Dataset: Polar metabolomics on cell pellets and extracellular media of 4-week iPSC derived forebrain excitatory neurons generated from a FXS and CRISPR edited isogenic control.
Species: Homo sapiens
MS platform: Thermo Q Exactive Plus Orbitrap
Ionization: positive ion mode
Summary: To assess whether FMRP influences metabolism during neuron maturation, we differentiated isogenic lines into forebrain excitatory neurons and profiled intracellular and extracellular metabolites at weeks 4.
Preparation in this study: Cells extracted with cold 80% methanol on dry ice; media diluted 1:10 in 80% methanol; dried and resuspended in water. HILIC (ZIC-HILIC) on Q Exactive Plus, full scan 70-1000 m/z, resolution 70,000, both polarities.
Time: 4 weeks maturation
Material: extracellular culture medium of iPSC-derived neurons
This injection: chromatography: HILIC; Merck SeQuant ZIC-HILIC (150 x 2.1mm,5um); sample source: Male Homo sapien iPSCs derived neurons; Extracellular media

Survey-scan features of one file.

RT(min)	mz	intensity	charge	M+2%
9.26	88.076	4.9e6	-	-
9.29	241.031	1.1e6	1	8
9.31	156.077	3.9e7	-	-
9.41	110.072	9.8e6	-	-
9.41	111.092	2.2e6	-	-
9.43	239.014	2.4e6	1	-
9.46	74.097	1.1e7	-	-
9.48	104.107	7.6e6	1	-
9.48	130.159	1.7e6	-	-
9.50	88.076	5.3e6	-	-
9.50	111.056	1.1e6	-	-
9.50	90.092	9.9e5	-	-
9.50	96.081	7.9e5	-	-
9.62	115.123	1.6e6	-	-
9.65	88.076	5.5e6	-	-
9.65	113.108	4.7e6	-	-
9.65	114.092	2.1e6	1	-
9.65	139.123	1.0e6	-	-
9.67	104.107	1.0e8	1	-
9.67	131.118	4.6e6	-	-
9.72	86.097	2.4e6	-	-
9.74	104.107	9.1e7	1	-
9.77	115.123	1.5e6	-	-
9.77	90.092	1.2e6	-	-
9.82	74.097	1.1e7	-	-
9.82	130.159	1.6e6	-	-
9.82	100.113	1.1e6	-	-
9.84	88.076	5.4e6	-	-
9.89	87.092	8.5e5	-	-
9.96	265.112	3.5e7	1	4
9.96	122.072	1.1e7	1	-
9.96	144.048	4.2e6	1	-
10.01	142.948	8.5e5	-	-
10.03	139.123	8.3e5	-	-
10.06	132.102	3.4e6	-	-
10.06	130.159	1.6e6	-	-
10.06	87.092	9.0e5	-	-
10.18	74.097	1.0e7	-	-
10.18	132.102	3.5e6	-	-
10.20	139.123	9.3e5	-	-
10.25	100.113	9.6e5	-	-
10.27	139.123	8.9e5	-	-
10.30	123.056	1.7e6	-	-
10.44	74.097	1.0e7	-	-
10.47	110.072	3.0e6	-	-
10.47	100.113	1.0e6	-	-
10.49	88.076	5.5e6	-	-
10.54	86.097	1.9e6	-	-
10.57	130.159	1.6e6	-	-
10.57	104.107	1.1e6	-	-
10.61	203.150	2.1e6	1	-
10.61	100.113	1.1e6	-	-
10.64	74.097	1.0e7	-	-
10.66	123.056	1.9e6	-	-
10.69	222.116	6.3e6	1	4
10.69	267.174	1.4e6	1	5
10.78	139.123	9.7e5	-	-
10.81	123.056	2.3e6	-	-
10.83	130.159	1.6e6	-	-
10.88	88.076	5.5e6	-	-
10.88	87.092	9.7e5	-	-
10.93	74.097	1.1e7	-	-
10.93	88.076	5.7e6	-	-
10.95	111.092	2.6e6	-	-
10.95	115.123	1.6e6	-	-
10.95	139.123	9.2e5	-	-
10.98	130.159	1.5e6	-	-
11.00	156.077	8.5e6	1	-
11.00	110.072	2.3e6	1	-
11.02	171.149	3.7e6	-	-
11.15	72.081	3.0e6	-	-
11.24	74.097	9.1e6	-	-
11.24	146.165	7.9e5	-	-
11.29	74.097	1.0e7	-	-
11.32	88.076	5.3e6	-	-
11.44	74.097	9.9e6	-	-
11.53	133.097	3.1e6	1	-
11.56	116.071	6.5e6	-	-
11.56	88.076	5.7e6	-	-
11.56	130.159	1.4e6	-	-
11.56	100.113	1.1e6	-	-
11.56	115.087	1.0e6	1	-
11.56	146.165	7.7e5	-	-
11.73	86.097	1.7e6	-	-
11.73	139.018	7.5e5	-	-
11.77	132.102	3.2e6	-	-
11.77	111.092	1.7e6	-	-
11.89	116.071	4.4e6	-	-
11.94	74.097	8.1e6	-	-
11.94	90.092	9.0e5	-	-
11.97	156.077	2.4e6	-	-
11.99	139.018	7.8e5	-	-
12.06	74.097	8.3e6	-	-
12.06	88.076	5.0e6	-	-
12.06	111.092	1.9e6	-	-
12.11	123.041	1.6e6	-	-
12.11	128.954	1.5e6	-	-
12.16	74.061	8.7e5	-	-
12.18	137.071	7.4e6	1	1
12.18	164.067	1.1e6	-	-
12.23	74.097	7.4e6	-	-
12.25	100.113	1.1e6	-	-
12.28	88.076	4.9e6	-	-
12.30	156.077	2.6e6	-	-
12.33	74.097	7.8e6	-	-
12.40	156.077	3.1e6	-	-
12.45	84.081	6.8e6	-	-
12.52	84.081	8.5e6	1	-
12.52	123.056	2.1e6	-	-
12.54	147.113	3.8e7	1	-
12.54	130.086	2.4e7	1	-
12.54	191.077	2.1e6	1	-
12.54	129.102	1.4e6	1	-
12.54	191.103	1.3e6	1	-
12.54	169.095	1.1e6	-	-
12.54	100.113	9.8e5	-	-
12.57	84.081	9.4e6	1	-
12.57	148.116	2.6e6	1	-
12.57	358.200	1.5e6	1	5
12.59	88.076	5.0e6	-	-
12.59	234.077	8.1e5	-	-
12.61	111.092	1.7e6	-	-
12.64	100.113	1.1e6	-	-
12.69	111.092	1.6e6	-	-
12.78	100.113	1.0e6	-	-
12.81	88.076	5.1e6	-	-
12.81	132.102	2.6e6	-	-
12.85	123.056	2.1e6	-	-
12.88	86.097	1.4e6	-	-
12.88	128.954	9.0e5	-	-
12.88	90.092	8.1e5	-	-
13.00	111.092	1.7e6	-	-
13.00	114.092	1.3e6	-	-
13.02	175.119	8.3e7	1	-
13.02	74.097	8.7e6	-	-
13.05	181.139	1.7e6	-	-
13.05	176.116	1.2e6	-	-
13.07	88.076	5.4e6	-	-
13.07	219.109	1.0e6	1	-
13.09	197.101	2.7e6	1	-
13.09	123.056	2.3e6	-	-
13.09	386.207	1.1e6	1	-
13.09	158.093	8.2e5	-	-
13.12	219.083	1.1e6	1	-
13.14	116.071	4.3e6	-	-
13.19	130.159	1.3e6	-	-
13.24	88.076	5.3e6	-	-
13.36	123.056	2.2e6	-	-
13.41	87.092	8.5e5	-	-
13.43	130.159	1.2e6	-	-
13.50	132.102	2.3e6	-	-
13.53	88.076	5.2e6	-	-
13.69	123.056	2.3e6	-	-
13.69	130.159	1.3e6	-	-
13.72	171.149	3.8e6	-	-
13.79	74.097	8.9e6	-	-
13.86	130.159	1.3e6	-	-
13.96	128.954	1.5e6	-	-
14.01	116.071	3.3e6	-	-
14.01	132.102	2.2e6	-	-
14.03	139.018	8.2e5	-	-
14.06	123.056	2.4e6	-	-
14.15	74.097	8.4e6	-	-
14.15	88.076	5.4e6	-	-
14.20	139.018	7.4e5	-	-
14.23	123.041	1.6e6	-	-
14.27	88.076	5.1e6	-	-
14.32	171.149	3.9e6	-	-
14.32	130.159	1.4e6	-	-
14.59	171.149	3.8e6	-	-
14.73	74.097	8.8e6	-	-
14.73	88.076	5.4e6	-	-
14.73	100.113	1.2e6	-	-
14.92	74.097	8.8e6	-	-
15.00	88.076	5.6e6	-	-
15.07	132.102	2.1e6	-	-
15.26	74.097	9.7e6	-	-
15.33	123.056	3.1e6	-	-
15.38	88.076	6.0e6	-	-
15.38	87.092	1.0e6	-	-
15.41	100.113	1.2e6	-	-
15.43	130.159	1.4e6	-	-
15.50	171.149	4.1e6	-	-
15.50	114.092	1.4e6	-	-
15.53	88.076	5.9e6	-	-
15.65	114.092	1.4e6	-	-
15.67	74.097	1.0e7	-	-
15.67	113.108	3.8e6	-	-
15.67	111.092	1.9e6	-	-
15.67	128.954	1.8e6	-	-
15.67	130.159	1.5e6	-	-
15.67	90.092	1.1e6	-	-
15.72	74.097	1.0e7	-	-
15.72	72.081	4.0e6	-	-
15.77	72.081	4.5e6	-	-
15.77	116.071	3.5e6	-	-
15.77	130.159	1.5e6	-	-
15.79	74.097	1.1e7	-	-
15.84	72.081	4.3e6	-	-
15.99	88.076	6.0e6	-	-
16.06	130.159	1.6e6	-	-
16.16	74.097	1.1e7	1	-
16.23	87.092	1.1e6	-	-
16.26	123.056	3.2e6	-	-
16.28	111.092	2.1e6	-	-
16.33	116.071	3.0e6	-	-
16.38	171.149	4.4e6	-	-
16.40	88.076	6.3e6	-	-
16.40	130.159	1.6e6	-	-
16.43	74.097	1.1e7	-	-
